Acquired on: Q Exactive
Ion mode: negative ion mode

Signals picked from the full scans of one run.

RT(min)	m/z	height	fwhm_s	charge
4.31	552.089	8.1e4	18	-
4.31	169.015	7.7e4	18	-
4.31	554.091	7.2e4	15	-
4.31	381.021	6.4e4	20	-
4.31	288.976	5.9e4	7	-
4.31	334.084	5.6e4	22	-
4.31	146.025	5.5e4	15	-
4.31	350.063	5.4e4	7	-
4.31	871.596	5.4e4	6	-
4.31	439.079	4.9e4	28	-
4.31	220.943	4.5e4	13	-
4.31	748.534	4.5e4	10	-
4.31	154.015	4.5e4	9	-
4.31	86.033	4.4e4	16	-
4.31	254.031	4.2e4	12	-
4.33	477.053	2.8e5	31	-
4.33	243.052	2.0e5	30	-
4.33	378.058	7.9e4	43	-
4.33	516.069	4.5e4	21	-
4.33	221.042	7.4e4	4	-
4.33	742.542	7.1e4	31	-
4.33	329.013	5.7e4	31	-
4.36	117.024	1.3e5	13	-
4.36	227.020	9.0e4	27	-
4.36	116.007	4.6e4	7	-
4.38	413.047	6.0e4	4	-
4.38	74.001	1.3e5	40	-
4.38	433.025	1.3e5	33	-
4.38	288.045	8.4e4	42	1
4.38	74.992	5.1e4	12	-
4.41	190.008	3.9e5	31	-
4.41	478.056	7.9e4	24	-
4.41	466.089	7.6e4	31	-
4.41	221.042	7.2e4	4	-
4.41	221.118	5.8e4	9	-
4.41	137.036	5.4e4	7	-
4.41	220.179	5.1e4	6	-
4.41	793.549	5.0e4	10	-
4.41	154.088	4.9e4	6	-
4.41	112.004	4.6e4	10	-
4.41	900.180	4.4e4	16	-
4.41	439.055	4.2e4	7	-
4.43	307.085	3.9e5	33	-
4.43	150.049	2.8e5	43	-
4.43	412.046	2.3e5	33	-
4.43	435.060	2.1e5	43	-
4.43	346.542	1.8e5	13	-
4.43	510.083	1.4e5	32	1
4.43	901.177	1.2e5	33	-
4.43	89.047	1.1e5	25	-
4.43	88.988	1.1e5	7	-
4.43	191.009	1.0e5	31	-
4.43	681.098	8.0e4	29	-
4.43	380.073	7.9e4	30	-
4.43	152.981	7.5e4	45	-
4.43	87.045	7.3e4	84	-
4.43	364.058	6.9e4	27	-
4.43	157.051	5.6e4	12	-
4.43	575.070	5.0e4	21	-
4.43	764.570	4.9e4	6	-
4.43	96.009	4.7e4	6	-
4.43	391.022	4.4e4	12	-
4.43	228.052	4.1e4	4	-
4.46	306.089	1.0e5	33	-
4.46	221.019	9.9e4	21	-
4.46	74.033	4.8e4	7	-
4.46	454.062	4.8e4	34	-
4.48	509.079	5.2e5	42	-
4.48	87.009	4.8e5	70	-
4.48	182.991	1.2e5	37	-
4.48	170.092	1.0e5	25	-
4.48	202.012	6.6e4	18	-
4.51	165.075	2.2e5	21	-
4.51	162.013	1.6e5	40	-
4.51	117.024	1.2e5	15	-
4.51	156.076	8.9e4	22	-
4.51	334.019	8.0e4	31	-
4.51	137.025	7.3e4	55	-
4.51	275.026	7.3e4	10	-
4.51	147.045	7.2e4	15	-
4.53	469.118	7.7e4	6	-
4.53	379.070	4.5e5	42	-
4.53	119.024	2.1e5	33	-
4.53	390.022	1.1e5	27	-
4.53	261.043	9.6e4	9	-
4.53	481.025	9.2e4	52	-
4.53	425.058	5.9e4	16	-
4.53	205.160	5.7e4	7	-
4.53	434.063	5.2e4	19	-
4.53	382.036	4.6e4	40	-
4.53	535.075	4.3e4	12	-
4.55	453.058	3.5e5	33	-
4.55	565.088	1.2e5	17	-
4.55	418.081	6.5e4	37	-
4.55	308.088	4.2e4	24	-
4.55	365.054	2.5e5	33	1
4.55	392.053	2.5e5	37	-
4.55	437.040	1.3e5	32	-
4.55	423.048	1.3e5	21	1
4.55	394.053	1.2e5	15	-
4.55	436.055	1.2e5	27	-
4.55	487.054	1.1e5	25	-
4.55	125.900	7.4e4	13	-
4.55	116.986	7.2e4	6	-
4.55	250.057	6.7e4	9	-
4.55	789.554	5.9e4	9	-
4.55	102.028	5.0e4	15	-
4.55	886.559	4.3e4	7	-
4.57	335.063	7.0e4	37	-
4.58	173.096	2.6e5	19	-
4.58	438.079	1.8e5	69	-
4.58	378.074	1.1e5	33	-
4.58	599.093	9.6e4	31	-
4.58	407.029	9.5e4	24	-
4.58	89.002	7.2e4	18	-
4.58	269.031	5.8e4	61	-
4.58	446.076	5.5e4	11	-
4.58	236.005	5.1e4	6	-
4.58	151.050	4.7e4	13	-
4.58	220.944	4.2e4	11	-
4.58	318.052	4.2e4	9	-
4.60	89.028	1.2e5	16	-
4.60	260.035	6.9e4	13	-
4.60	536.096	5.1e4	10	-
4.60	220.179	4.8e4	15	-
4.60	84.046	4.2e4	6	-
4.63	346.040	4.0e5	71	-
4.63	381.032	3.4e5	48	-
4.63	396.051	1.0e5	28	-
4.63	549.090	9.4e4	43	1
4.63	330.028	8.5e4	12	-
4.63	175.042	8.3e4	24	-
4.63	137.036	6.2e4	30	-
4.63	116.983	5.9e4	15	-
4.63	794.152	4.6e4	12	-
4.63	436.042	4.4e4	21	-
4.63	263.058	4.3e4	4	-
4.63	392.065	4.3e4	13	-
4.65	247.027	4.3e4	18	-
4.65	361.040	6.6e4	43	-
4.65	151.004	6.1e4	12	-
4.65	89.003	6.1e4	9	-
4.65	467.054	5.7e4	25	-
4.65	107.934	5.1e4	13	-
4.65	412.088	4.7e4	45	-
4.65	742.543	4.3e4	6	-
4.65	677.048	4.1e4	45	-
4.68	243.013	1.8e5	50	-
4.68	432.119	1.4e5	50	-
4.68	407.101	1.0e5	30	-
4.68	221.042	7.2e4	11	-
4.68	174.041	5.8e4	25	-
4.70	130.051	2.1e5	55	-
4.70	96.009	5.6e4	10	-
4.70	154.088	5.3e4	66	-
4.70	621.077	5.3e4	33	-
4.70	122.025	4.9e4	9	-
4.70	134.047	4.2e4	6	-
4.73	473.037	1.0e5	40	-
4.73	117.015	1.0e5	12	-
4.73	116.986	7.2e4	9	-
4.73	221.022	6.4e4	6	-
4.73	639.107	5.1e4	33	-
4.73	443.083	5.0e4	6	-
4.73	214.833	4.8e4	13	-
4.75	305.069	8.0e4	31	-
4.75	253.020	9.3e4	30	-
4.75	169.015	8.3e4	37	-
4.75	143.072	7.6e4	67	-
4.75	842.161	6.6e4	42	-
4.75	145.010	6.5e4	9	-
4.75	325.005	5.1e4	53	-
4.75	188.021	4.3e4	12	-
4.78	652.105	5.7e4	31	-
4.78	89.047	5.4e4	12	-
4.78	344.068	4.9e4	37	-
4.80	653.103	2.1e5	37	1
4.80	709.075	1.1e5	25	-
4.80	425.075	6.6e4	36	-
4.80	249.150	4.1e4	4	-
4.82	420.060	1.2e5	35	-
4.83	346.059	2.5e5	22	-
4.83	345.064	2.1e5	57	-
4.83	877.227	6.6e4	33	-
4.83	93.035	6.2e4	57	-
4.83	453.107	5.5e4	27	-
4.83	420.084	5.0e4	24	-
4.83	89.003	4.9e4	10	-
4.85	100.041	6.5e4	7	-
4.85	91.040	5.6e4	24	-
4.85	849.612	5.0e4	15	-
4.88	117.015	6.3e4	12	-
4.88	181.051	5.9e4	46	-
4.88	855.172	5.7e4	30	-
4.88	146.025	4.6e4	15	-
4.90	276.034	1.0e5	23	-
4.90	129.014	8.7e4	16	-
4.90	220.179	6.8e4	10	-
4.90	219.051	6.0e4	39	-
4.90	214.833	5.3e4	13	-
